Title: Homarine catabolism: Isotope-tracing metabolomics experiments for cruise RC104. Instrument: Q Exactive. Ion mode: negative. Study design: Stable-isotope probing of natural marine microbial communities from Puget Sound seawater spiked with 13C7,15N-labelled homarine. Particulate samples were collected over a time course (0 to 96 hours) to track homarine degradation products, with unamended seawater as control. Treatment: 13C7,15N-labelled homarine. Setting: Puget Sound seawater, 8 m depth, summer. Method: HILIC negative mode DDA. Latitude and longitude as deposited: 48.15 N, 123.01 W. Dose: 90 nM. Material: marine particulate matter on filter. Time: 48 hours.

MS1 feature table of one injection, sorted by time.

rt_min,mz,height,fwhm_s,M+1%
24.43,195.0517,1.2e5,29,-
24.46,213.0736,1.4e5,5,-
24.47,93.0445,1.4e5,22,-
24.47,560.8162,1.3e5,9,-
24.47,390.3715,1.2e5,10,-
24.47,118.0034,1.2e5,7,-
24.48,101.0595,1.3e5,65,-
24.48,758.7775,1.2e5,7,-
24.50,261.9177,1.3e5,16,-
24.50,503.8236,1.3e5,18,-
24.50,524.8686,1.3e5,10,-
24.50,580.8126,1.2e5,24,-
24.52,123.0187,7.0e5,4,-
24.53,269.9583,1.5e5,47,-
24.53,705.7969,1.4e5,10,-
24.53,674.7785,1.3e5,7,-
24.55,696.7750,1.6e5,8,-
24.55,726.7473,1.3e5,6,-
24.56,168.9721,1.6e5,6,-
24.56,449.8607,1.5e5,37,-
24.56,376.8809,1.3e5,9,-
24.57,61.0169,2.0e5,7,-
24.57,557.8413,2.0e5,33,-
24.59,655.2893,1.7e5,17,-
24.59,109.9847,1.5e5,25,-
24.59,632.8061,1.5e5,18,-
24.59,232.0836,1.4e5,9,-
24.59,66.0166,1.3e5,17,-
24.60,61.0361,1.6e5,20,-
24.62,61.1150,4.2e5,9,-
24.62,213.0732,2.2e5,8,-
24.62,749.7607,2.1e5,37,-
24.62,381.8792,2.0e5,17,-
24.62,450.8414,1.8e5,25,-
24.62,325.9037,1.8e5,30,-
24.63,74.0234,2.4e6,49,-
24.63,171.0402,1.2e5,22,-
24.65,61.9954,3.6e6,4,-
24.65,123.0188,8.4e5,18,-
24.65,866.7139,1.3e5,19,-
24.66,65.9972,2.0e6,6,-
24.66,305.9195,1.7e5,49,-
24.66,772.2443,1.6e5,25,-
24.66,112.9980,1.5e5,27,-
24.66,207.0517,1.4e5,46,-
24.66,87.0438,1.3e5,35,-
24.66,192.0407,1.2e5,48,-
24.66,89.0231,1.2e5,7,-
24.68,791.7380,4.9e5,29,-
24.68,760.7500,2.8e5,38,-
24.68,80.0003,1.7e5,17,-
24.68,130.0134,1.5e5,16,-
24.71,80.0105,2.0e6,73,-
24.71,61.0167,2.6e5,5,-
24.71,696.7764,2.2e5,12,-
24.72,205.9653,5.8e5,28,-
24.72,336.8947,5.0e5,22,-
24.72,526.8410,5.0e5,20,-
24.72,683.4393,4.8e5,7,-
24.72,601.8048,3.7e5,15,-
24.72,652.8143,2.2e5,13,-
24.72,363.8862,1.7e5,26,-
24.72,767.4130,1.7e5,24,-
24.72,508.8469,1.6e5,8,-
24.72,655.2894,1.6e5,15,-
24.72,897.7032,1.4e5,20,-
24.72,348.8935,1.4e5,32,-
24.74,813.7318,1.7e5,38,-
24.74,633.7945,1.5e5,8,-
24.74,524.8685,1.2e5,8,-
24.74,641.8235,1.2e5,12,-
24.74,855.7251,1.2e5,13,-
24.75,621.8144,4.6e5,29,-
24.75,61.1150,3.9e5,14,-
24.75,663.8055,3.0e5,29,-
24.75,769.7691,2.1e5,11,-
24.75,739.7592,1.5e5,12,-
24.75,149.0540,1.2e5,18,-
24.75,838.0566,1.2e5,10,-
24.76,183.9832,2.7e5,27,-
24.76,311.9301,2.3e5,22,-
24.76,377.9018,1.6e5,9,-
24.76,527.3294,1.6e5,13,-
24.76,165.0772,1.2e5,9,-
24.78,666.7813,1.8e5,19,-
24.78,792.2408,1.6e5,13,-
24.78,213.0738,1.3e5,18,-
24.79,322.3933,1.6e5,38,-
24.81,65.9972,1.8e6,8,-
24.81,654.7879,7.2e5,33,-
24.81,232.0835,1.3e5,10,-
24.82,696.7685,1.7e5,8,-
24.82,686.7771,1.4e5,19,-
24.83,271.9377,3.9e5,22,-
24.85,685.7887,2.0e5,19,-
24.85,724.7737,1.2e5,13,-
24.87,789.4033,2.5e5,20,-
24.87,273.9251,1.7e5,31,-
24.87,833.7410,1.3e5,4,-
24.88,643.7964,2.4e5,24,-
24.89,694.8055,2.4e5,14,-
24.91,100.9979,1.1e6,5,-
24.91,662.7736,1.3e5,6,-
